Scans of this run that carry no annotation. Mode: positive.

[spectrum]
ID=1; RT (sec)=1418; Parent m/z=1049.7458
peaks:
mz[769.5059]=24
mz[770.5098]=11
mz[771.5160]=6
mz[841.5284]=10
mz[1047.7312]=5
mz[1049.7463]=999

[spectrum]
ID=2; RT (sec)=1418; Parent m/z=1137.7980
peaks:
mz[577.3186]=6
mz[813.5352]=6
mz[857.5587]=74
mz[858.5624]=40
mz[859.5651]=10
mz[929.5804]=15
mz[930.5837]=6
mz[943.5948]=7
mz[1039.6882]=6
mz[1069.7756]=6
mz[1070.7716]=6
mz[1135.7819]=6
mz[1137.7991]=999

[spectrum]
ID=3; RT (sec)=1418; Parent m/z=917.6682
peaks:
mz[917.6672]=999

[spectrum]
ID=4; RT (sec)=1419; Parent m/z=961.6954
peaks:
mz[681.4543]=7
mz[961.6934]=999

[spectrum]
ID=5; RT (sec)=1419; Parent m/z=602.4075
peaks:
mz[226.9521]=8
mz[265.9620]=10
mz[599.9052]=9
mz[602.4069]=999

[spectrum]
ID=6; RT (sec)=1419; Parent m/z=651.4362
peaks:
mz[649.4488]=6
mz[651.4354]=999

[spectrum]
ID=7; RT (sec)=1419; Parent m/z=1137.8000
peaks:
mz[813.5317]=8
mz[855.5446]=8
mz[857.5566]=64
mz[858.5634]=33
mz[859.5679]=10
mz[929.5751]=11
mz[943.5899]=7
mz[1039.6875]=8
mz[1069.7728]=37
mz[1070.7742]=33
mz[1071.7747]=7
mz[1137.7985]=999

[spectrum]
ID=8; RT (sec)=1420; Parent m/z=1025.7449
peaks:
mz[727.4962]=12
mz[743.4911]=9
mz[1023.7310]=237
mz[1025.7461]=999

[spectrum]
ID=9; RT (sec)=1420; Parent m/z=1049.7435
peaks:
mz[767.4912]=16
mz[768.4951]=7
mz[771.5217]=16
mz[772.5245]=7
mz[839.5103]=6
mz[1049.7456]=999

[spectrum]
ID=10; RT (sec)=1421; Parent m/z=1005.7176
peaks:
mz[723.4643]=6
mz[727.4939]=6
mz[1005.7193]=999

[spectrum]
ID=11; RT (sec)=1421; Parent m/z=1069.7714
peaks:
mz[771.5197]=17
mz[772.5243]=11
mz[787.5172]=22
mz[788.5162]=9
mz[789.5250]=6
mz[859.5360]=6
mz[1005.7192]=24
mz[1006.7214]=6
mz[1066.7213]=8
mz[1067.7539]=199
mz[1069.7706]=999

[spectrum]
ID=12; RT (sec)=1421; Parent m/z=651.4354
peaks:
mz[651.4357]=999

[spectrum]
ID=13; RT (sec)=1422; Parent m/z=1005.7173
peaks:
mz[723.4650]=6
mz[727.4949]=7
mz[1005.7195]=999

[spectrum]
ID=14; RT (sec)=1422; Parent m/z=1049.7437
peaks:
mz[767.4896]=14
mz[771.5215]=15
mz[772.5231]=6
mz[839.5103]=6
mz[1049.7449]=999

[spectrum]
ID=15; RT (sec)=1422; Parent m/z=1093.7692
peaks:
mz[811.5161]=27
mz[812.5186]=14
mz[813.5300]=8
mz[815.5470]=26
mz[816.5502]=15
mz[883.5364]=8
mz[887.5684]=6
mz[1025.7427]=5
mz[1093.7716]=999

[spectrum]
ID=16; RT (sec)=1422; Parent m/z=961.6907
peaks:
mz[961.6919]=999

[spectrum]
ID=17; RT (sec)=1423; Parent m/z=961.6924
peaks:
mz[961.6928]=999

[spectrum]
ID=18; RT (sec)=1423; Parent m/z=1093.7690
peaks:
mz[811.5146]=31
mz[812.5175]=14
mz[813.5251]=7
mz[815.5460]=28
mz[816.5482]=10
mz[883.5367]=7
mz[887.5674]=5
mz[897.5530]=5
mz[1093.7708]=999

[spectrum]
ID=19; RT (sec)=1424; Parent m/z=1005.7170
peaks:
mz[723.4647]=7
mz[727.4942]=5
mz[1005.7199]=999

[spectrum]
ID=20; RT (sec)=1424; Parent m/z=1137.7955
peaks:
mz[577.3183]=7
mz[855.5420]=41
mz[856.5460]=20
mz[857.5512]=12
mz[859.5738]=44
mz[860.5767]=23
mz[861.5795]=5
mz[927.5629]=7
mz[931.5929]=7
mz[1069.7721]=5
mz[1137.7980]=999

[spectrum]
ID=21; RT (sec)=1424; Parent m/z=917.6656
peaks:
mz[226.9514]=5
mz[917.6671]=999

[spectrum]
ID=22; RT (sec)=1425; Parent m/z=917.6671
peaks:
mz[226.9514]=6
mz[917.6681]=999

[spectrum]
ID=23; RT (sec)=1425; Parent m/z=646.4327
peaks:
mz[580.3940]=21
mz[580.8964]=12
mz[612.4209]=18
mz[612.9219]=15
mz[613.4258]=8
mz[646.4330]=999

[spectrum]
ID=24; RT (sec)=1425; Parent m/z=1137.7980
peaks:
mz[577.3193]=6
mz[855.5425]=38
mz[856.5459]=17
mz[857.5519]=7
mz[859.5746]=40
mz[860.5786]=19
mz[861.5812]=6
mz[931.5916]=6
mz[1137.7987]=999

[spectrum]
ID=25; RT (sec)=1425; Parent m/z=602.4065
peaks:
mz[226.9522]=6
mz[265.9609]=9
mz[599.9127]=11
mz[600.4139]=6
mz[602.4070]=999

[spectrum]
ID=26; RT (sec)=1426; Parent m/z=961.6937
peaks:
mz[961.6934]=999

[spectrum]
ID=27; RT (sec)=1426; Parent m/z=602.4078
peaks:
mz[265.9637]=12
mz[599.9048]=8
mz[600.4167]=9
mz[602.4069]=999

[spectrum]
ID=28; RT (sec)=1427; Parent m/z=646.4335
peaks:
mz[580.3936]=23
mz[580.8953]=14
mz[581.4001]=8
mz[611.4069]=7
mz[612.4208]=45
mz[612.9231]=32
mz[613.4250]=9
mz[646.4338]=999

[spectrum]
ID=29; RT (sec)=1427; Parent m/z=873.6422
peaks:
mz[90.9770]=13
mz[226.9514]=19
mz[362.9255]=5
mz[873.6406]=999

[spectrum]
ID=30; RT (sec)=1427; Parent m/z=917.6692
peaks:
mz[90.9768]=6
mz[226.9510]=10
mz[917.6674]=999

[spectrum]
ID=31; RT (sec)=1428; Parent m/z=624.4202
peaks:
mz[621.9267]=10
mz[624.4202]=999

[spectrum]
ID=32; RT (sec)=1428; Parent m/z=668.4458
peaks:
mz[602.4067]=39
mz[602.9089]=24
mz[603.4084]=8
mz[633.4283]=6
mz[634.4325]=43
mz[634.9357]=32
mz[635.4379]=13
mz[668.4464]=999

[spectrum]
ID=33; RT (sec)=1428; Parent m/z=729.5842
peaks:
mz[226.9512]=6
mz[624.9233]=17
mz[625.4239]=9
mz[685.4341]=10
mz[686.4378]=91
mz[687.4413]=32
mz[688.4419]=7
mz[695.4609]=10
mz[729.5842]=999

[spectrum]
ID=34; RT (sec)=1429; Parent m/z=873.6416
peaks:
mz[90.9767]=10
mz[226.9514]=25
mz[362.9265]=9
mz[668.4475]=8
mz[668.9461]=6
mz[873.6420]=999

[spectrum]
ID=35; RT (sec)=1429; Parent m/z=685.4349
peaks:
mz[683.4764]=6
mz[685.4350]=999

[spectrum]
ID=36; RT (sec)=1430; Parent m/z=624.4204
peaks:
mz[621.9265]=11
mz[622.4292]=6
mz[624.4203]=999

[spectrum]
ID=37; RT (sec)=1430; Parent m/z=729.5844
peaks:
mz[624.9208]=9
mz[685.4357]=16
mz[686.4385]=237
mz[687.4419]=85
mz[688.4445]=15
mz[695.4633]=17
mz[695.9650]=15
mz[729.5848]=999

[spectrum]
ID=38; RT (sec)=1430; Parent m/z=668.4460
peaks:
mz[602.4069]=28
mz[602.9099]=25
mz[632.4464]=7
mz[632.9500]=7
mz[633.4258]=8
mz[633.9313]=6
mz[634.4329]=50
mz[634.9358]=30
mz[635.4360]=15
mz[635.9379]=5
mz[668.4467]=999

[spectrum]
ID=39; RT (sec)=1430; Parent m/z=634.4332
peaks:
mz[90.9768]=16
mz[226.9516]=32
mz[309.2779]=8
mz[569.4538]=33
mz[602.4069]=46
mz[602.9088]=25
mz[603.4133]=14
mz[632.4469]=145
mz[634.4328]=999

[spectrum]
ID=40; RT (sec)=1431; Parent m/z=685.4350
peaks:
mz[685.4349]=999

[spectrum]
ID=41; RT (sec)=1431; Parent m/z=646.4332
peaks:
mz[643.9403]=6
mz[646.4331]=999

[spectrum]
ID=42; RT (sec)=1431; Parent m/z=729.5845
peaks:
mz[685.4340]=31
mz[686.4373]=346
mz[687.4409]=131
mz[688.4436]=25
mz[695.4601]=33
mz[695.9620]=22
mz[696.4630]=12
mz[729.5834]=999

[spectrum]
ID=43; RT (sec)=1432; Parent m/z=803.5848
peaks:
mz[138.1027]=20
mz[226.9508]=11
mz[463.2522]=7
mz[646.4331]=10
mz[646.9318]=6
mz[668.4437]=9
mz[803.5832]=999

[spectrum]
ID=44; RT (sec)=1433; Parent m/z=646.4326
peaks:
mz[643.9404]=10
mz[644.4410]=5
mz[646.4328]=999

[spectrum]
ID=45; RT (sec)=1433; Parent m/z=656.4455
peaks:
mz[624.4199]=76
mz[624.9208]=48
mz[625.4236]=17
mz[654.4584]=61
mz[656.4458]=999

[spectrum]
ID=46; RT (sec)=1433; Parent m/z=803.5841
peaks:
mz[138.1024]=15
mz[226.9506]=5
mz[463.2513]=9
mz[646.4354]=5
mz[646.9351]=6
mz[668.4455]=5
mz[803.5839]=999

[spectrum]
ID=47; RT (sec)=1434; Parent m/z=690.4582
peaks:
mz[624.4198]=28
mz[624.9221]=19
mz[625.4191]=8
mz[655.4383]=6
mz[656.4459]=72
mz[656.9470]=49
mz[657.4495]=26
mz[657.9514]=8
mz[688.4431]=18
mz[690.4587]=999

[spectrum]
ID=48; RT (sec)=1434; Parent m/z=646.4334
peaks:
mz[643.9411]=8
mz[644.4415]=5
mz[646.4334]=999

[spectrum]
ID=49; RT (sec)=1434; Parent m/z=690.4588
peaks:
mz[307.2619]=5
mz[624.4192]=24
mz[624.9206]=18
mz[625.4223]=5
mz[655.4364]=8
mz[655.9432]=6
mz[656.4460]=58
mz[656.9476]=51
mz[657.4496]=18
mz[657.9498]=7
mz[688.4449]=8
mz[690.4590]=999

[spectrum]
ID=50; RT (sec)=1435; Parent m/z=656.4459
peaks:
mz[624.4202]=64
mz[624.9213]=38
mz[625.4232]=19
mz[654.4312]=24
mz[654.4594]=49
mz[654.9319]=23
mz[656.4456]=999

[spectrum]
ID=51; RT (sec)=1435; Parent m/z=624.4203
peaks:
mz[624.4201]=999

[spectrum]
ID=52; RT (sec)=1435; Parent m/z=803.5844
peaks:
mz[226.9523]=11
mz[463.2533]=11
mz[646.4335]=7
mz[668.4448]=28
mz[668.9478]=16
mz[669.4493]=7
mz[803.5846]=999

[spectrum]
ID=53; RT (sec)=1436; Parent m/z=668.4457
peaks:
mz[665.9537]=5
mz[666.4564]=6
mz[668.4466]=999

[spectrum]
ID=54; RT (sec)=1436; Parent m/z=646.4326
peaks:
mz[646.4331]=999

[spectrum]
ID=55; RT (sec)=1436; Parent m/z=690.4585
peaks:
mz[624.4203]=18
mz[624.9210]=13
mz[625.4203]=5
mz[654.4301]=6
mz[655.4379]=25
mz[655.9389]=20
mz[656.4454]=45
mz[656.9473]=32
mz[657.4486]=13
mz[690.4594]=999

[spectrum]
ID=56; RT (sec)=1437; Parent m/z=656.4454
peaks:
mz[309.2798]=10
mz[620.4106]=18
mz[620.9110]=12
mz[624.4202]=65
mz[624.9205]=39
mz[625.4234]=15
mz[654.4297]=77
mz[654.4589]=78
mz[654.9327]=70
mz[656.4452]=999

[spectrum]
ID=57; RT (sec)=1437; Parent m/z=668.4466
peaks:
mz[665.9547]=10
mz[666.4561]=8
mz[668.4465]=999

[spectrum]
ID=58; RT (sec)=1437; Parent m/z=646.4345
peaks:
mz[646.4330]=999
mz[646.7859]=5

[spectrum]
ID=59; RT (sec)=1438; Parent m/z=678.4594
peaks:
mz[646.4338]=117
mz[646.9356]=88
mz[647.4370]=27
mz[647.9385]=6
mz[676.4393]=31
mz[676.4724]=37
mz[676.9433]=32
mz[678.4601]=999

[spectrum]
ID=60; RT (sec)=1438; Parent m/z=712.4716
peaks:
mz[265.9640]=7
mz[307.2631]=5
mz[646.4330]=63
mz[646.9359]=42
mz[647.4380]=15
mz[676.4442]=6
mz[677.4511]=10
mz[677.9498]=6
mz[678.4596]=140
mz[678.9619]=100
mz[679.4638]=58
mz[679.9645]=17
mz[710.4853]=8
mz[712.4728]=999

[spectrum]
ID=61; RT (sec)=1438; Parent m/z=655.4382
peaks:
mz[309.2783]=9
mz[620.4086]=44
mz[620.9133]=36
mz[621.4124]=13
mz[624.4201]=65
mz[624.9223]=35
mz[625.4258]=14
mz[655.4384]=999

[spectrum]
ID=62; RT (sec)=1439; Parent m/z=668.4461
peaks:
mz[665.9538]=14
mz[666.4562]=9
mz[668.4470]=999

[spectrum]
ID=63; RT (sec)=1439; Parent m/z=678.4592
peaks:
mz[646.4346]=77
mz[646.9354]=49
mz[647.4376]=17
mz[647.9398]=5
mz[676.4415]=36
mz[676.4722]=26
mz[676.9421]=36
mz[678.4600]=999

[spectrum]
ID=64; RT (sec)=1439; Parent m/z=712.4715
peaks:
mz[307.2633]=6
mz[646.4338]=19
mz[646.9355]=18
mz[647.4368]=8
mz[677.4495]=9
mz[677.9506]=6
mz[678.4589]=87
mz[678.9620]=62
mz[679.4644]=27
mz[679.9636]=12
mz[710.4790]=6
mz[712.4729]=999

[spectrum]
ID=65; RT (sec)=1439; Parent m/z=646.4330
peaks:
mz[646.4337]=999

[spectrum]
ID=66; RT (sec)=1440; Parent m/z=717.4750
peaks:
mz[227.2000]=8
mz[646.9354]=25
mz[647.4370]=17
mz[683.4811]=13
mz[714.9838]=24
mz[715.4874]=13
mz[715.5580]=14
mz[717.4755]=999

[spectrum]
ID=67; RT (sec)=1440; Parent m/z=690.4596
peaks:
mz[655.4362]=7
mz[690.4598]=999

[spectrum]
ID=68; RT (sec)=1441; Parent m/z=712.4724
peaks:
mz[307.2643]=6
mz[646.4358]=17
mz[646.9364]=11
mz[677.4515]=15
mz[677.9539]=15
mz[678.4600]=50
mz[678.9612]=41
mz[679.4628]=18
mz[712.4730]=999

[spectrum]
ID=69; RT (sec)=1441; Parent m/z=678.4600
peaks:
mz[646.4348]=76
mz[646.9362]=44
mz[647.4379]=18
mz[676.4429]=65
mz[676.4727]=35
mz[676.9445]=63
mz[678.4602]=999

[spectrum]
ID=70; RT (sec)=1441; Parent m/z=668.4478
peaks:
mz[668.4471]=999
mz[668.7993]=5

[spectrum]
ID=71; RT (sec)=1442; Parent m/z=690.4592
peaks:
mz[655.4396]=6
mz[687.9683]=5
mz[688.4682]=5
mz[690.4597]=999

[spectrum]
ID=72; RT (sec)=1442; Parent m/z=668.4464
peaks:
mz[668.4470]=999

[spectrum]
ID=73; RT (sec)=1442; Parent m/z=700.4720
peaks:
mz[90.9768]=23
mz[158.9652]=10
mz[226.9517]=40
mz[294.9384]=10
mz[362.9269]=18
mz[430.9143]=9
mz[668.4469]=281
mz[668.9479]=189
mz[669.4498]=80
mz[669.9514]=18
mz[698.4499]=110
mz[698.4837]=51
mz[698.9523]=93
mz[700.4724]=999

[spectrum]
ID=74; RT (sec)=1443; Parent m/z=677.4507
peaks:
mz[226.9506]=9
mz[309.2800]=11
mz[646.4337]=92
mz[646.9357]=63
mz[647.4393]=10
mz[675.4813]=13
mz[677.4518]=999

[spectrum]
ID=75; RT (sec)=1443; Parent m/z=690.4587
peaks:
mz[309.2791]=6
mz[655.4393]=6
mz[687.9659]=11
mz[688.4686]=8
mz[690.4593]=999

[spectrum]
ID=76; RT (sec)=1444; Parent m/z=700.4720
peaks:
mz[90.9765]=13
mz[226.9516]=24
mz[362.9261]=13
mz[430.9134]=7
mz[668.4465]=120
mz[668.9478]=85
mz[669.4498]=31
mz[669.9520]=8
mz[698.4512]=66
mz[698.4824]=29
mz[698.9524]=64
mz[700.4725]=999

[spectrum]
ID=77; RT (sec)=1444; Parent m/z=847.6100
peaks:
mz[226.9509]=15
mz[507.2805]=9
mz[690.4583]=9
mz[712.4713]=8
mz[811.0394]=9
mz[845.6655]=9
mz[847.6107]=999

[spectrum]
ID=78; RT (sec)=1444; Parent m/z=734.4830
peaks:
mz[668.4465]=74
mz[668.9481]=50
mz[669.4485]=16
mz[698.4512]=14
mz[698.9586]=20
mz[699.4623]=14
mz[699.9696]=12
mz[700.4719]=258
mz[700.9736]=206
mz[701.4759]=94
mz[701.9790]=28
mz[702.4802]=9
mz[731.9891]=11
mz[734.4851]=999

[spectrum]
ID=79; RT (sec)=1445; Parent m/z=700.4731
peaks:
mz[90.9768]=12
mz[226.9521]=27
mz[362.9269]=15
mz[430.9144]=7
mz[668.4458]=72
mz[668.9478]=43
mz[669.4510]=18
mz[698.4530]=51
mz[698.4825]=24
mz[698.9523]=50
mz[700.4719]=999

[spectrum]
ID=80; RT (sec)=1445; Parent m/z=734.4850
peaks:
mz[307.2632]=8
mz[668.4465]=27
mz[668.9487]=21
mz[669.4498]=7
mz[698.4575]=7
mz[699.4636]=14
mz[699.9615]=9
mz[700.4722]=124
mz[700.9739]=104
mz[701.4771]=43
mz[701.9783]=21
mz[731.9885]=8
mz[732.4929]=6
mz[734.4862]=999

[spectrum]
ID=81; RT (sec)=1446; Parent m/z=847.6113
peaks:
mz[226.9515]=10
mz[265.9644]=6
mz[507.2751]=8
mz[847.6110]=999

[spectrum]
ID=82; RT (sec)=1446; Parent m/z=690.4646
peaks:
mz[309.2785]=5
mz[687.9669]=11
mz[688.4708]=10
mz[690.4601]=999

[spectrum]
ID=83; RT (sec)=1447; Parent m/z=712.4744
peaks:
mz[677.4512]=12
mz[677.9536]=11
mz[678.4575]=6
mz[710.4800]=6
mz[712.4738]=999

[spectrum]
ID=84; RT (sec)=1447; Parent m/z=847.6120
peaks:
mz[90.9769]=5
mz[226.9522]=7
mz[507.2773]=12
mz[712.4745]=9
mz[712.9738]=7
mz[847.6115]=999

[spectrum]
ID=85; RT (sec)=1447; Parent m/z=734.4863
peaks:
mz[307.2633]=8
mz[668.4454]=15
mz[668.9477]=10
mz[699.4650]=17
mz[699.9650]=12
mz[700.4727]=60
mz[700.9745]=44
mz[701.4756]=17
mz[701.9774]=9
mz[732.4917]=6
mz[734.4861]=999

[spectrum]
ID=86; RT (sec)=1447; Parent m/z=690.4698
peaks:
mz[309.2799]=6
mz[687.9686]=6
mz[690.4600]=999

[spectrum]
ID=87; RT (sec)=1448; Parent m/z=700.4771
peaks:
mz[90.9769]=25
mz[158.9645]=7
mz[226.9523]=55
mz[294.9381]=9
mz[362.9272]=28
mz[430.9148]=9
mz[668.4466]=101
mz[668.9490]=71
mz[669.4501]=33
mz[669.9551]=9
mz[698.4524]=116
mz[698.5629]=8
mz[698.9522]=113
mz[700.4727]=999

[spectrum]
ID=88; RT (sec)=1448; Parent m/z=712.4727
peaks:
mz[309.2798]=6
mz[677.4495]=5
mz[712.4732]=999

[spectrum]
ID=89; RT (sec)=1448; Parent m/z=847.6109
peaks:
mz[507.2776]=12
mz[712.4734]=19
mz[712.9733]=12
mz[847.6104]=999

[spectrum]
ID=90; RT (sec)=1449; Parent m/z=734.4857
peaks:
mz[307.2637]=11
mz[668.4486]=20
mz[668.9476]=11
mz[699.4662]=26
mz[699.9645]=24
mz[700.4716]=34
mz[700.9720]=20
mz[701.4747]=10
mz[701.9755]=6
mz[731.9848]=8
mz[732.4930]=7
mz[734.4862]=999

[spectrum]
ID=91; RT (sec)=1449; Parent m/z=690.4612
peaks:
mz[309.2791]=5
mz[690.4591]=999

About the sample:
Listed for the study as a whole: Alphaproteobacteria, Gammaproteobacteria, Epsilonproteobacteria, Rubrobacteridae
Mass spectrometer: maXis
Extract: acetone extract of biomass
Method: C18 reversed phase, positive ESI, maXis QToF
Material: bacterial cells
Study: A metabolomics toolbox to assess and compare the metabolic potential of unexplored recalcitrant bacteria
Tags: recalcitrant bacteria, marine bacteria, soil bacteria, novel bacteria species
